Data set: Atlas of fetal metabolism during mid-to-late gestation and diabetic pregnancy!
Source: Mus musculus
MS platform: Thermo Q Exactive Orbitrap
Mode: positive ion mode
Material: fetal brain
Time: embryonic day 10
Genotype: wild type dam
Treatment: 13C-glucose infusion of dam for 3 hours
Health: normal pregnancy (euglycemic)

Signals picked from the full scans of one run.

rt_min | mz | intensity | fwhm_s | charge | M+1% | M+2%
6.72 | 225.071 | 6.1e4 | 25 | - | - | -
6.72 | 304.085 | 5.4e4 | 12 | - | - | -
6.72 | 176.128 | 5.3e4 | 18 | - | - | -
6.72 | 120.078 | 5.3e4 | 12 | - | - | -
6.72 | 190.082 | 5.3e4 | 19 | - | - | -
6.72 | 313.174 | 5.0e4 | 44 | - | - | -
6.72 | 208.063 | 4.8e4 | 25 | - | - | -
6.72 | 448.049 | 4.8e4 | 12 | - | - | -
6.72 | 244.048 | 4.7e4 | 12 | - | - | -
6.72 | 257.149 | 4.6e4 | 37 | - | - | -
6.72 | 188.102 | 4.5e4 | 25 | - | - | -
6.72 | 287.043 | 4.5e4 | 13 | - | - | -
6.72 | 158.081 | 4.4e4 | 34 | - | - | -
6.72 | 237.107 | 4.0e4 | 25 | - | - | -
6.72 | 218.102 | 3.8e4 | 22 | - | - | -
6.72 | 226.108 | 3.5e4 | 12 | - | - | -
6.72 | 208.045 | 3.4e4 | 19 | - | - | -
6.72 | 366.138 | 3.3e4 | 22 | - | - | -
6.72 | 282.117 | 3.3e4 | 22 | - | - | -
6.72 | 150.076 | 3.0e4 | 16 | - | - | -
6.72 | 209.076 | 2.8e4 | 25 | - | - | -
6.72 | 193.133 | 2.8e4 | 25 | - | - | -
6.72 | 173.080 | 2.6e4 | 28 | - | - | -
6.72 | 164.091 | 2.6e4 | 19 | - | - | -
6.72 | 191.110 | 2.2e4 | 25 | - | - | -
6.72 | 227.102 | 2.0e4 | 15 | - | - | -
6.72 | 128.070 | 1.8e4 | 22 | - | - | -
6.77 | 228.107 | 3.2e5 | 15 | 1 | 26 | 24
6.77 | 120.069 | 3.0e5 | 15 | 1 | 9 | 85
6.77 | 258.117 | 2.9e5 | 12 | - | - | -
6.77 | 310.112 | 2.8e5 | 15 | 1 | 12 | -
6.77 | 120.031 | 2.8e5 | 19 | - | - | -
6.77 | 384.148 | 2.7e5 | 22 | - | - | -
6.77 | 212.084 | 2.4e5 | 25 | - | - | -
6.77 | 133.060 | 2.1e5 | 18 | - | - | -
6.77 | 179.054 | 2.0e5 | 12 | - | - | -
6.77 | 256.164 | 1.4e5 | 44 | - | - | -
6.77 | 120.047 | 1.4e5 | 12 | - | - | -
6.77 | 302.143 | 1.4e5 | 12 | - | - | -
6.77 | 210.097 | 1.4e5 | 15 | - | - | -
6.77 | 290.153 | 1.3e5 | 25 | - | - | -
6.77 | 120.071 | 1.2e5 | 22 | - | - | -
6.77 | 223.080 | 1.1e5 | 25 | - | - | -
6.77 | 350.101 | 1.0e5 | 19 | - | - | -
6.77 | 198.042 | 1.0e5 | 15 | - | - | -
6.77 | 357.149 | 9.9e4 | 12 | - | - | -
6.77 | 181.033 | 9.5e4 | 15 | - | - | -
6.77 | 155.042 | 8.7e4 | 18 | - | - | -
6.77 | 194.065 | 8.7e4 | 12 | - | - | -
6.77 | 148.060 | 8.5e4 | 22 | - | - | -
6.77 | 212.053 | 7.7e4 | 28 | - | - | -
6.77 | 204.097 | 7.1e4 | 28 | - | - | -
6.77 | 245.112 | 6.9e4 | 34 | - | - | -
6.77 | 401.175 | 6.7e4 | 22 | - | - | -
6.77 | 286.113 | 6.5e4 | 31 | - | - | -
6.77 | 117.066 | 6.2e4 | 22 | - | - | -
6.77 | 228.195 | 6.2e4 | 53 | - | - | -
6.77 | 299.304 | 5.7e4 | 50 | - | - | -
6.77 | 173.092 | 5.1e4 | 31 | - | - | -
6.77 | 228.122 | 4.8e4 | 31 | - | - | -
6.77 | 309.128 | 4.2e4 | 28 | - | - | -
6.77 | 346.123 | 4.2e4 | 19 | - | - | -
6.77 | 244.117 | 3.6e4 | 28 | - | - | -
6.77 | 426.116 | 3.4e4 | 12 | - | - | -
6.77 | 190.049 | 2.5e4 | 25 | - | - | -
6.77 | 138.055 | 2.0e4 | 22 | - | - | -
6.83 | 124.087 | 1.9e5 | 53 | - | - | -
6.83 | 233.062 | 1.9e5 | 16 | - | - | -
6.83 | 193.094 | 1.7e5 | 15 | - | - | -
6.83 | 213.094 | 1.6e5 | 31 | - | - | -
6.83 | 219.097 | 9.5e4 | 22 | - | - | -
6.83 | 211.088 | 9.0e4 | 18 | - | - | -
6.83 | 205.118 | 8.6e4 | 19 | - | - | -
6.83 | 176.091 | 8.0e4 | 19 | - | - | -
6.83 | 239.123 | 7.2e4 | 12 | - | - | -
6.83 | 209.068 | 7.0e4 | 15 | - | - | -
6.83 | 84.045 | 6.5e4 | 19 | - | - | -
6.83 | 314.083 | 6.3e4 | 12 | - | - | -
6.83 | 86.060 | 6.2e4 | 38 | - | - | -
6.83 | 155.154 | 6.1e4 | 22 | - | - | -
6.83 | 216.086 | 5.1e4 | 25 | - | - | -
6.83 | 304.149 | 4.7e4 | 16 | - | - | -
6.83 | 256.263 | 4.5e4 | 41 | - | - | -
6.83 | 260.171 | 4.4e4 | 19 | - | - | -
6.83 | 186.123 | 4.2e4 | 19 | - | - | -
6.83 | 429.170 | 4.0e4 | 12 | - | - | -
6.83 | 174.076 | 3.9e4 | 18 | - | - | -
6.83 | 362.100 | 3.6e4 | 12 | - | - | -
6.83 | 732.549 | 3.3e4 | 12 | - | - | -
6.83 | 284.294 | 3.3e4 | 19 | - | - | -
6.83 | 429.157 | 3.3e4 | 12 | - | - | -
6.83 | 346.105 | 3.2e4 | 12 | - | - | -
6.83 | 172.152 | 3.0e4 | 25 | - | - | -
6.83 | 142.086 | 2.9e4 | 31 | - | - | -
6.83 | 246.180 | 2.8e4 | 12 | - | - | -
6.83 | 187.107 | 2.8e4 | 22 | - | - | -
6.83 | 240.107 | 2.7e4 | 16 | - | - | -
6.83 | 401.246 | 2.2e4 | 22 | - | - | -
6.83 | 169.133 | 1.7e4 | 22 | - | - | -
6.87 | 315.157 | 2.6e5 | 16 | - | - | -
